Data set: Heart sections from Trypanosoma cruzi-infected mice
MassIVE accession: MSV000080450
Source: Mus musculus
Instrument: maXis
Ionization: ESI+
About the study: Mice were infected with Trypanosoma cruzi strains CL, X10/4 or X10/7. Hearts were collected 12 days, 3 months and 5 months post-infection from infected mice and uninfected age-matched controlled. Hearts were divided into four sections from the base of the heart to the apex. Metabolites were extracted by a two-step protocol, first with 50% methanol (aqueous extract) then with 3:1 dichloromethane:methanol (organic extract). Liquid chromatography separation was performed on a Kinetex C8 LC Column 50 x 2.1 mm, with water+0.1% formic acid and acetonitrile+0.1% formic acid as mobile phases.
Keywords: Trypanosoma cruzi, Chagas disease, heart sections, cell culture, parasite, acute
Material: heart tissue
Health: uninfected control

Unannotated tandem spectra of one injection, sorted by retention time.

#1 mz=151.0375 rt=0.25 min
|m/e|Int.|
|---|---|
|82.0177|6|
|86.9953|56|
|96.9910|14|
|100.0283|20|
|101.0271|8|
|105.0047|100|
|106.0046|11|
|107.0081|8|
|118.0364|33|
|119.0366|5|
|120.0346|8|
|123.0160|81|
|124.0189|10|
|127.9979|7|
|128.0207|32|
|129.0184|8|
|130.0176|17|
|146.0296|38|

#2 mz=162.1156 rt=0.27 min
|m/e|Int.|
|---|---|
|85.0309|43|
|102.0938|30|
|103.0415|47|
|162.1166|100|

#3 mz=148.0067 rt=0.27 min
|m/e|Int.|
|---|---|
|84.0470|100|
|84.0836|35|
|85.0292|8|
|85.0496|29|
|85.0859|6|
|86.0338|5|
|130.0539|20|
|130.0934|7|
|131.0568|4|
|148.0084|8|

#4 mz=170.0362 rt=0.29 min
|m/e|Int.|
|---|---|
|83.0620|72|
|123.0123|95|
|124.0370|30|
|124.9994|26|
|131.0194|100|
|151.0540|67|
|163.0631|81|

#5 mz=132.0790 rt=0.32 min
|m/e|Int.|
|---|---|
|87.0582|13|
|87.0807|7|
|90.0572|100|
|114.0683|7|
|132.0795|86|

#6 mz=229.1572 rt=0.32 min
|m/e|Int.|
|---|---|
|96.0834|7|
|114.0573|8|
|114.0919|4|
|116.0718|2|
|124.0784|3|
|142.0882|47|
|143.0908|4|
|229.1575|100|

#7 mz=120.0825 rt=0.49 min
|m/e|Int.|
|---|---|
|80.0498|26|
|91.0570|35|
|92.9048|10|
|96.0480|7|
|103.0554|100|
|105.0485|25|
|120.0825|72|

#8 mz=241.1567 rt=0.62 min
|m/e|Int.|
|---|---|
|85.0831|8|
|97.0847|8|
|106.0377|9|
|111.9692|10|
|113.9623|15|
|141.0731|11|
|144.1018|8|
|146.9751|8|
|151.0505|14|
|167.0746|8|
|168.1049|17|
|168.9243|5|
|181.9918|11|
|185.9983|9|
|188.9243|47|
|193.9280|12|
|201.0330|10|
|212.0199|9|
|212.1113|12|
|213.0547|33|
|213.9538|10|
|241.1594|100|

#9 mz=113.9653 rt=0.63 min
|m/e|Int.|
|---|---|
|90.9493|100|
|96.0698|15|
|97.0662|9|
|108.9602|25|

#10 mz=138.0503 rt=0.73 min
|m/e|Int.|
|---|---|
|82.0427|64|
|88.9521|20|
|94.0401|45|
|95.0445|22|
|110.0369|100|
|119.0350|45|
|138.0501|27|

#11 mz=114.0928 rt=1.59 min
|m/e|Int.|
|---|---|
|79.0577|5|
|84.0810|5|
|90.9502|38|
|91.0621|4|
|96.0794|16|
|97.0651|4|
|100.9457|8|
|108.9579|23|
|114.0922|100|

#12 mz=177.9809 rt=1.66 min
|m/e|Int.|
|---|---|
|82.9821|11|
|83.0703|14|
|84.0437|13|
|84.9653|16|
|90.9484|16|
|91.0543|100|
|94.0293|11|
|105.0757|16|
|117.9606|7|
|119.0511|9|
|125.9706|15|
|131.0715|8|
|132.0089|13|
|145.0824|20|
|149.0184|8|
|154.9445|13|

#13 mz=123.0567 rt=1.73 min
|m/e|Int.|
|---|---|
|78.0353|5|
|80.0511|100|
|96.0454|22|
|123.0565|89|

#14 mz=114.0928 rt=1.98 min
|m/e|Int.|
|---|---|
|82.0657|8|
|90.9488|9|
|96.0833|15|
|97.0682|8|
|108.9580|22|
|114.0927|100|

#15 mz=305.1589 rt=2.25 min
|m/e|Int.|
|---|---|
|80.0491|16|
|81.0412|21|
|84.0439|33|
|91.0569|20|
|95.0920|16|
|96.9831|18|
|100.0627|23|
|105.0479|15|
|105.0729|23|
|110.0711|36|
|111.0633|24|
|111.0935|22|
|123.0199|17|
|124.0248|32|
|129.1085|26|
|142.9825|16|
|148.9904|17|
|154.9563|15|
|158.9653|16|
|159.0960|39|
|169.0700|16|
|170.0734|16|
|182.0811|25|
|183.0403|18|
|185.0853|19|
|189.0916|16|
|191.0948|24|
|201.0901|19|
|202.0772|18|
|205.0882|36|
|206.0223|23|
|212.0914|20|
|229.0479|22|
|235.1215|16|
|288.1270|19|
|305.1582|100|

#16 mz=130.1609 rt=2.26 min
|m/e|Int.|
|---|---|
|78.9977|8|
|89.9508|9|
|97.0079|5|
|106.9693|7|
|116.9423|5|
|128.0651|10|
|130.1605|100|

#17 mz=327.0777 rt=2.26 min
|m/e|Int.|
|---|---|
|106.0554|5|
|108.0695|22|
|134.0487|100|
|135.0533|7|
|149.0742|5|
|175.0759|18|
|215.0921|4|
|247.1194|49|

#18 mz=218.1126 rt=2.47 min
|m/e|Int.|
|---|---|
|83.0509|100|
|100.9959|6|
|101.0592|12|
|111.0453|21|
|112.0542|5|
|113.0589|4|
|119.0512|5|
|124.0135|5|
|127.0382|6|
|127.0771|8|
|129.0522|6|
|135.0976|6|
|137.9249|5|
|155.0724|12|
|160.0504|5|
|161.0643|6|
|173.0787|15|

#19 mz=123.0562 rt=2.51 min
|m/e|Int.|
|---|---|
|80.0513|17|
|106.0325|16|
|123.0584|100|

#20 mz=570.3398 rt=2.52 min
|m/e|Int.|
|---|---|
|84.0446|7|
|86.0978|45|
|87.1001|5|
|91.0565|14|
|101.0183|4|
|104.0567|5|
|104.1066|13|
|107.0871|4|
|111.0962|5|
|125.0013|30|
|126.9967|5|
|129.0728|10|
|159.0866|7|
|173.0176|5|
|182.0750|4|
|184.0744|100|
|185.0951|11|
|352.1730|5|
|362.1237|4|
|453.2463|5|
|552.3438|5|
|568.3220|5|
|570.3466|6|

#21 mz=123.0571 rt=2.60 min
|m/e|Int.|
|---|---|
|78.0380|10|
|80.0507|62|
|96.0457|24|
|123.0568|100|

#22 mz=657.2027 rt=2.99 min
|m/e|Int.|
|---|---|
|483.1277|8|
|484.1314|5|
|496.1541|9|
|497.1427|23|
|498.1484|100|
|499.1539|33|
|500.1557|8|
|555.1653|5|
|557.1633|89|
|558.1653|33|
|559.1663|6|
|614.1832|6|
|616.1763|74|
|617.1784|30|
|618.1841|5|

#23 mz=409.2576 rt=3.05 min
|m/e|Int.|
|---|---|
|81.0706|14|
|94.0752|13|
|95.0868|12|
|109.0634|17|
|109.1069|14|
|112.1088|15|
|120.0538|17|
|121.0281|15|
|121.0678|13|
|121.1021|15|
|123.0823|12|
|124.0880|14|
|124.9991|13|
|145.0625|16|
|149.0207|24|
|151.0707|12|
|167.9675|16|
|169.0563|12|
|177.0000|14|
|177.1156|11|
|179.0445|14|
|179.0891|15|
|194.2451|11|
|199.0331|14|
|206.1362|12|
|213.0323|13|
|214.0170|13|
|216.0349|13|
|233.0331|13|
|239.0807|12|
|239.1870|12|
|365.0726|12|
|391.2748|12|
|393.1373|15|
|407.2077|12|
|409.2563|100|

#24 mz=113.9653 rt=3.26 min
|m/e|Int.|
|---|---|
|79.0519|14|
|90.9495|100|
|92.9545|8|
|100.0073|11|
|100.9468|25|
|108.9596|35|
|113.9630|7|

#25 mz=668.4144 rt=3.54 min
|m/e|Int.|
|---|---|
|86.0981|29|
|125.0014|25|
|184.0751|100|
|185.0782|7|

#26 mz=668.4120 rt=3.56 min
|m/e|Int.|
|---|---|
|81.0356|4|
|86.0983|30|
|125.0005|27|
|184.0749|100|

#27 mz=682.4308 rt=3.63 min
|m/e|Int.|
|---|---|
|86.0981|32|
|104.1090|4|
|125.0010|26|
|184.0747|100|
|185.0779|7|

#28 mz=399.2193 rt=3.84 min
|m/e|Int.|
|---|---|
|77.0420|41|
|81.0695|39|
|86.0969|100|
|90.9525|32|
|93.0728|31|
|94.9558|42|
|98.9850|61|
|99.0110|48|
|107.0475|30|
|109.0667|40|
|110.9550|32|
|112.1156|33|
|118.9775|31|
|119.0879|30|
|142.0806|34|
|145.0999|83|
|149.0719|41|
|158.9152|38|
|163.1140|32|
|165.0349|39|
|170.9943|43|
|173.0962|30|
|183.0648|36|
|185.9220|33|
|186.9975|33|
|189.0041|83|
|191.0052|43|
|199.1454|31|
|200.0401|31|
|200.9976|53|
|205.9094|33|
|217.0317|36|
|232.9451|59|
|244.0432|40|
|336.0573|37|
|399.2175|76|

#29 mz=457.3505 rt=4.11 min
|m/e|Int.|
|---|---|
|79.0538|17|
|86.0968|8|
|87.1003|21|
|97.1042|10|
|107.0483|9|
|119.0959|11|
|120.0524|11|
|125.0030|20|
|137.0989|11|
|144.9785|8|
|149.0114|8|
|151.0212|9|
|159.1197|8|
|165.9767|10|
|170.0130|9|
|173.0178|18|
|178.0466|10|
|181.0290|13|
|184.9296|14|
|189.9937|8|
|197.0107|10|
|199.0113|11|
|203.1397|9|
|204.0546|9|
|211.0265|8|
|237.0380|9|
|275.9427|9|
|281.9956|8|
|293.1824|10|
|297.0824|9|
|309.9682|10|
|334.1527|11|
|413.3003|11|
|444.3227|9|
|455.4826|9|
|457.3493|100|

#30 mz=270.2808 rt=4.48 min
|m/e|Int.|
|---|---|
|87.0580|7|
|100.9666|12|
|108.0365|8|
|130.9998|18|
|136.9540|10|
|137.0504|7|
|138.0517|10|
|141.0035|9|
|142.0810|11|
|145.9635|10|
|156.0152|13|
|159.0117|12|
|161.0924|7|
|169.9543|11|
|171.0140|13|
|172.0132|8|
|205.8936|8|
|209.1642|7|
|212.1060|8|
|216.0369|9|
|224.0952|5|
|270.2789|100|

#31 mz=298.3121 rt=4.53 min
|m/e|Int.|
|---|---|
|81.0451|12|
|81.0725|8|
|93.9606|8|
|147.1175|3|
|151.1541|7|
|157.0694|8|
|166.9863|7|
|222.1102|7|
|227.1162|9|
|240.1508|9|
|247.0139|7|
|253.9053|5|
|254.2858|8|
|298.3094|100|

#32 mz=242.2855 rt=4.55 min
|m/e|Int.|
|---|---|
|98.1054|13|
|129.0521|14|
|242.2836|100|

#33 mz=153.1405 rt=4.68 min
|m/e|Int.|
|---|---|
|94.0669|9|
|111.0963|5|
|120.0421|12|
|125.1080|7|
|135.0302|10|
|136.0911|9|
|153.1402|100|

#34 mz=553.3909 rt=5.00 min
|m/e|Int.|
|---|---|
|87.0476|4|
|225.0432|5|
|263.1999|9|
|312.6730|4|
|313.1826|90|
|314.1833|12|
|315.1805|7|
|553.3890|100|

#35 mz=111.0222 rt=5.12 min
|m/e|Int.|
|---|---|
|83.0760|9|
|89.0055|9|
|89.9561|9|
|92.9508|9|
|93.0042|10|
|96.0137|10|
|97.0114|83|
|97.1063|9|
|106.0183|100|
|106.1329|12|
|107.0143|8|
|107.1474|5|

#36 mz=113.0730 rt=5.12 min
|m/e|Int.|
|---|---|
|85.0761|10|
|90.9477|8|
|98.0063|9|
|99.0162|14|
|104.9526|14|
|107.0151|100|
|108.0131|12|

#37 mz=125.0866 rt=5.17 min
|m/e|Int.|
|---|---|
|81.0583|7|
|82.0682|11|
|83.0627|100|
|84.0449|16|
|84.0670|10|
|97.0485|19|
|101.9508|11|
|107.0561|8|
|107.0648|11|
|115.9667|13|
|116.9722|15|
|125.0838|94|

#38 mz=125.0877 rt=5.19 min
|m/e|Int.|
|---|---|
|83.0634|47|
|84.0458|24|
|97.0490|10|
|107.0636|17|
|125.0901|100|

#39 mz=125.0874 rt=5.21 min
|m/e|Int.|
|---|---|
|81.0509|25|
|83.0626|74|
|84.0384|14|
|84.0488|15|
|92.9494|11|
|100.9626|14|
|116.9691|20|
|119.9577|11|
|125.0911|100|

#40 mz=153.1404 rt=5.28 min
|m/e|Int.|
|---|---|
|79.0539|4|
|88.9565|4|
|94.0707|4|
|95.0504|5|
|107.0628|5|
|111.0588|4|
|112.0770|2|
|114.0939|2|
|115.9661|5|
|125.1120|11|
|134.0979|5|
|135.0950|8|
|153.1382|100|
